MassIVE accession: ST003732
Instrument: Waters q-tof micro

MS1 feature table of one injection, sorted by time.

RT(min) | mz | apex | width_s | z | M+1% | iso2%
5.62 | 790.635 | 1.6e3 | 1 | - | - | -
5.63 | 629.551 | 5.4e3 | 3 | 1 | 48 | -
5.63 | 813.666 | 5.1e3 | 2 | - | - | -
5.63 | 628.374 | 2.8e3 | 3 | 1 | 40 | -
5.63 | 387.291 | 1.6e3 | 1 | - | - | -
5.63 | 864.608 | 4.6e3 | 5 | - | - | -
5.63 | 890.661 | 3.6e3 | 1 | 1 | 45 | -
5.63 | 804.586 | 3.1e3 | 1 | 1 | 56 | -
5.63 | 654.578 | 2.3e3 | 7 | - | - | -
5.63 | 784.631 | 2.1e3 | 1 | 1 | 41 | -
5.63 | 632.591 | 1.7e3 | 3 | - | - | -
5.63 | 821.631 | 1.4e3 | 3 | - | - | -
5.63 | 814.688 | 2.3e3 | 3 | - | - | -
5.63 | 854.576 | 1.7e3 | 3 | - | - | -
5.63 | 795.622 | 1.6e3 | 4 | - | - | -
5.63 | 615.602 | 1.5e3 | 2 | - | - | -
5.63 | 625.514 | 1.4e3 | 2 | - | - | -
5.64 | 806.677 | 4.5e3 | 3 | 1 | 57 | -
5.64 | 184.074 | 4.0e3 | 3 | - | - | -
5.64 | 603.533 | 2.7e3 | 2 | - | - | -
5.64 | 614.586 | 2.6e3 | 4 | 1 | 50 | -
5.64 | 748.897 | 4.5e3 | 2 | - | - | -
5.64 | 906.577 | 2.0e3 | 2 | - | - | -
5.64 | 808.617 | 1.9e3 | 2 | - | - | -
5.64 | 855.578 | 1.6e3 | 3 | - | - | -
5.65 | 1145.414 | 1.8e3 | 1 | 2 | 69 | -
5.65 | 1157.417 | 1.5e3 | 2 | 2 | 136 | -
5.65 | 749.065 | 1.5e3 | 1 | - | - | -
5.65 | 794.637 | 4.2e3 | 4 | 1 | 55 | -
5.65 | 1144.908 | 2.7e3 | 2 | 1 | 47 | -
5.66 | 807.685 | 2.4e3 | 1 | - | - | -
5.66 | 814.598 | 1.9e3 | 3 | - | - | -
5.66 | 747.586 | 3.4e3 | 2 | - | - | -
5.66 | 865.613 | 2.2e3 | 3 | - | - | -
5.66 | 880.676 | 1.7e3 | 6 | 1 | 60 | -
5.67 | 867.667 | 5.8e3 | 5 | 1 | 34 | -
5.67 | 562.556 | 5.0e3 | 2 | 1 | 36 | -
5.67 | 825.618 | 3.2e3 | 1 | - | - | -
5.67 | 602.546 | 3.1e3 | 3 | - | - | -
5.67 | 789.610 | 2.9e3 | 3 | - | - | -
5.67 | 828.579 | 1.9e3 | 2 | 1 | 56 | 29
5.67 | 880.688 | 1.4e3 | 4 | 1 | 71 | -
5.67 | 862.681 | 2.5e3 | 1 | - | - | -
5.67 | 758.583 | 2.2e3 | 3 | - | - | -
5.67 | 580.553 | 1.4e3 | 2 | - | - | -
5.68 | 788.613 | 6.4e3 | 5 | - | - | -
5.68 | 832.686 | 2.3e3 | 6 | - | - | -
5.68 | 816.640 | 2.3e3 | 2 | - | - | -
5.68 | 791.569 | 2.1e3 | 2 | - | - | -
5.68 | 773.619 | 2.0e3 | 3 | - | - | -
5.68 | 787.600 | 7.3e3 | 1 | - | - | -
5.68 | 746.603 | 5.1e3 | 3 | - | - | -
5.68 | 803.582 | 3.2e3 | 3 | - | - | -
5.68 | 840.572 | 1.5e3 | 1 | - | - | -
5.69 | 693.546 | 1.0e4 | 3 | 1 | 44 | 14
5.69 | 709.519 | 8.3e3 | 3 | 1 | 46 | 23
5.69 | 646.609 | 2.0e3 | 3 | 1 | 49 | -
5.69 | 789.624 | 2.0e3 | 3 | - | - | -
5.69 | 688.589 | 7.4e3 | 3 | 1 | 60 | -
5.69 | 825.645 | 6.2e3 | 3 | - | - | -
5.69 | 802.570 | 4.2e3 | 3 | 1 | 55 | 32
5.69 | 862.664 | 3.4e3 | 2 | 1 | 54 | -
5.69 | 535.509 | 2.0e3 | 1 | - | - | -
5.69 | 836.557 | 1.8e3 | 1 | 1 | 49 | -
5.69 | 575.502 | 1.8e3 | 2 | - | - | -
5.69 | 666.643 | 1.4e3 | 3 | - | - | -
5.69 | 820.586 | 7.6e3 | 3 | 1 | 57 | -
5.69 | 768.587 | 7.4e3 | 3 | 1 | 51 | -
5.69 | 796.661 | 6.4e3 | 2 | - | - | -
5.69 | 690.602 | 5.0e3 | 3 | - | - | -
5.69 | 851.677 | 4.3e3 | 2 | - | - | -
5.69 | 829.699 | 3.0e3 | 3 | - | - | -
5.69 | 832.666 | 2.9e3 | 3 | - | - | -
5.69 | 834.627 | 2.4e3 | 3 | - | - | -
5.69 | 657.580 | 2.2e3 | 3 | 1 | 57 | -
5.69 | 794.606 | 1.8e3 | 3 | - | - | -
5.70 | 341.304 | 9.3e3 | 5 | - | - | -
5.70 | 828.683 | 8.0e3 | 3 | - | - | -
5.70 | 819.652 | 5.0e3 | 2 | 1 | 36 | -
5.70 | 823.639 | 4.6e3 | 4 | - | - | -
5.70 | 840.649 | 3.7e3 | 3 | 1 | 77 | -
5.70 | 646.548 | 3.4e3 | 3 | 1 | 27 | -
5.70 | 848.651 | 3.3e3 | 4 | 1 | 54 | -
5.70 | 778.653 | 3.2e3 | 3 | 1 | 56 | -
5.70 | 842.567 | 2.1e3 | 4 | 1 | 49 | -
5.70 | 287.239 | 2.0e3 | 2 | - | - | -
5.70 | 876.678 | 1.4e3 | 2 | - | - | -
5.70 | 589.565 | 1.4e3 | 2 | - | - | -
5.71 | 752.559 | 7.2e3 | 5 | - | - | -
5.71 | 854.667 | 5.7e3 | 3 | - | - | -
5.71 | 589.549 | 1.9e3 | 2 | - | - | -
5.72 | 645.538 | 8.4e3 | 6 | - | - | -
5.72 | 874.635 | 4.2e3 | 3 | 1 | 55 | -
5.72 | 706.563 | 2.2e3 | 4 | - | - | -
5.72 | 734.571 | 6.5e3 | 4 | 1 | 46 | -
5.72 | 733.580 | 1.6e3 | 3 | - | - | -
5.72 | 867.678 | 1.5e3 | 3 | 1 | 51 | -
5.72 | 747.560 | 1.4e3 | 4 | - | - | -
5.72 | 813.685 | 2.9e3 | 2 | 1 | 62 | -
5.72 | 855.673 | 1.6e3 | 2 | 1 | 78 | -
5.72 | 665.461 | 1.4e3 | 8 | - | - | -
5.73 | 753.561 | 3.1e3 | 4 | 1 | 45 | -
5.73 | 635.489 | 8.3e3 | 5 | - | - | -
5.73 | 666.603 | 6.8e3 | 5 | 1 | 43 | 20
5.73 | 392.293 | 2.0e3 | 2 | - | - | -
5.73 | 663.454 | 9.8e3 | 29 | - | - | -
5.73 | 604.539 | 8.8e3 | 4 | - | - | -
5.73 | 589.554 | 2.1e3 | 2 | - | - | -
5.73 | 367.321 | 1.5e3 | 4 | - | - | -
5.74 | 746.577 | 2.3e3 | 1 | - | - | -
5.74 | 774.534 | 1.5e3 | 2 | - | - | -
5.74 | 621.545 | 1.0e4 | 4 | 1 | 45 | 8
5.74 | 758.598 | 3.4e3 | 6 | 1 | 51 | -
5.75 | 569.515 | 4.5e3 | 2 | 1 | 41 | -
5.75 | 1160.007 | 3.0e3 | 2 | 1 | 66 | 30
5.75 | 825.656 | 2.8e3 | 4 | - | - | -
5.75 | 812.537 | 1.4e3 | 9 | 1 | 47 | -
5.75 | 1186.021 | 1.0e4 | 2 | 1 | 74 | -
5.75 | 918.695 | 1.0e4 | 4 | 1 | 61 | 25
5.75 | 636.490 | 2.4e3 | 4 | - | - | -
5.75 | 646.539 | 1.5e3 | 2 | - | - | -
5.75 | 851.661 | 2.8e3 | 2 | - | - | -
5.75 | 840.573 | 2.0e3 | 3 | - | - | -
5.76 | 664.458 | 5.1e3 | 5 | - | - | -
5.76 | 311.258 | 5.0e3 | 3 | 1 | 19 | -
5.76 | 661.507 | 4.4e3 | 6 | - | - | -
5.76 | 914.661 | 3.2e3 | 3 | 1 | 51 | -
5.76 | 620.520 | 2.3e3 | 3 | - | - | -
5.76 | 605.543 | 3.5e3 | 2 | - | - | -
5.76 | 808.615 | 2.4e3 | 4 | 1 | 54 | 53
5.76 | 768.557 | 1.7e3 | 3 | - | - | -
5.76 | 770.648 | 1.7e3 | 4 | - | - | -
5.76 | 632.596 | 1.4e3 | 3 | - | - | -
5.77 | 634.611 | 3.3e3 | 2 | 1 | 42 | -
5.77 | 641.580 | 3.0e3 | 1 | - | - | -
5.77 | 829.679 | 1.9e3 | 3 | - | - | -
5.77 | 822.633 | 1.7e3 | 2 | - | - | -
5.77 | 629.548 | 1.4e3 | 2 | - | - | -
5.77 | 852.686 | 5.0e3 | 3 | 1 | 50 | 15
5.77 | 994.718 | 5.0e3 | 2 | 1 | 65 | -
5.77 | 783.606 | 3.6e3 | 3 | - | - | -
5.77 | 656.597 | 3.5e3 | 2 | 1 | 60 | -
5.77 | 654.579 | 3.1e3 | 2 | 1 | 68 | -
5.77 | 874.699 | 4.7e3 | 3 | - | - | -
5.77 | 791.558 | 2.1e3 | 9 | - | - | -
5.77 | 709.514 | 1.5e3 | 2 | - | - | -
5.78 | 756.590 | 1.1e4 | 9 | 1 | 45 | -
5.78 | 856.624 | 2.2e3 | 1 | - | - | -
5.78 | 900.708 | 2.1e3 | 2 | - | - | -
5.78 | 954.729 | 1.8e3 | 3 | - | - | -
5.78 | 792.630 | 1.6e3 | 3 | - | - | -
5.78 | 996.729 | 1.5e3 | 1 | - | - | -
5.78 | 848.646 | 7.8e3 | 2 | 1 | 49 | -
5.78 | 754.571 | 2.0e3 | 4 | - | - | -
5.78 | 752.542 | 1.4e3 | 1 | - | - | -
5.78 | 906.623 | 6.5e3 | 5 | 1 | 54 | 20
5.78 | 685.516 | 3.2e3 | 6 | 1 | 50 | 25
5.78 | 900.718 | 2.6e3 | 2 | 1 | 65 | 30
5.79 | 762.633 | 7.1e3 | 4 | 1 | 56 | 10
5.79 | 850.664 | 5.9e3 | 4 | - | - | -
5.79 | 669.544 | 4.8e3 | 5 | 1 | 51 | 23
5.79 | 852.673 | 4.7e3 | 4 | 1 | 61 | -
5.79 | 629.561 | 1.9e3 | 1 | - | - | -
5.79 | 778.571 | 1.6e3 | 10 | 1 | 48 | -
5.79 | 824.638 | 8.6e3 | 3 | 1 | 61 | -
5.79 | 932.635 | 4.2e3 | 3 | 1 | 43 | 18
5.79 | 933.631 | 2.2e3 | 4 | 1 | 34 | -
5.79 | 770.600 | 1.9e3 | 1 | - | - | -
5.79 | 891.694 | 1.5e3 | 2 | - | - | -
5.80 | 866.659 | 1.1e4 | 3 | 1 | 41 | -
5.80 | 706.575 | 1.0e4 | 2 | 1 | 44 | -
5.80 | 854.606 | 8.7e3 | 4 | 1 | 53 | 19
5.80 | 788.635 | 4.3e3 | 2 | - | - | -
5.80 | 851.647 | 1.1e4 | 3 | - | - | -
5.80 | 664.589 | 4.5e3 | 6 | 1 | 50 | -
5.80 | 882.619 | 1.7e3 | 4 | - | - | -
5.80 | 728.556 | 1.6e3 | 2 | - | - | -
5.80 | 734.590 | 3.1e3 | 1 | - | - | -
5.81 | 880.612 | 7.4e3 | 4 | - | - | -
5.81 | 787.635 | 1.6e3 | 2 | - | - | -
5.81 | 852.652 | 6.7e3 | 2 | - | - | -
5.81 | 903.657 | 6.6e3 | 2 | 1 | 46 | -
5.81 | 848.669 | 5.1e3 | 3 | - | - | -
5.81 | 891.664 | 3.8e3 | 5 | - | - | -
5.81 | 853.641 | 2.1e3 | 2 | - | - | -
5.81 | 787.598 | 1.5e3 | 2 | - | - | -
5.82 | 946.725 | 5.4e3 | 2 | 1 | 67 | 21
5.82 | 881.616 | 4.6e3 | 3 | - | - | -
5.82 | 968.713 | 2.8e3 | 2 | 1 | 57 | 26
5.82 | 184.074 | 2.7e3 | 3 | - | - | -
5.82 | 828.591 | 6.9e3 | 3 | 1 | 50 | 31
5.82 | 890.663 | 6.4e3 | 5 | - | - | -
5.82 | 968.696 | 2.6e3 | 2 | - | - | -
5.82 | 947.745 | 2.2e3 | 2 | - | - | -
5.82 | 839.705 | 1.9e3 | 2 | 1 | 56 | -
5.82 | 825.621 | 1.7e3 | 2 | - | - | -
5.82 | 870.689 | 6.2e3 | 6 | - | - | -
5.82 | 629.550 | 2.1e3 | 3 | 1 | 38 | -
5.83 | 824.628 | 2.8e3 | 2 | - | - | -
5.83 | 808.625 | 2.0e3 | 1 | - | - | -
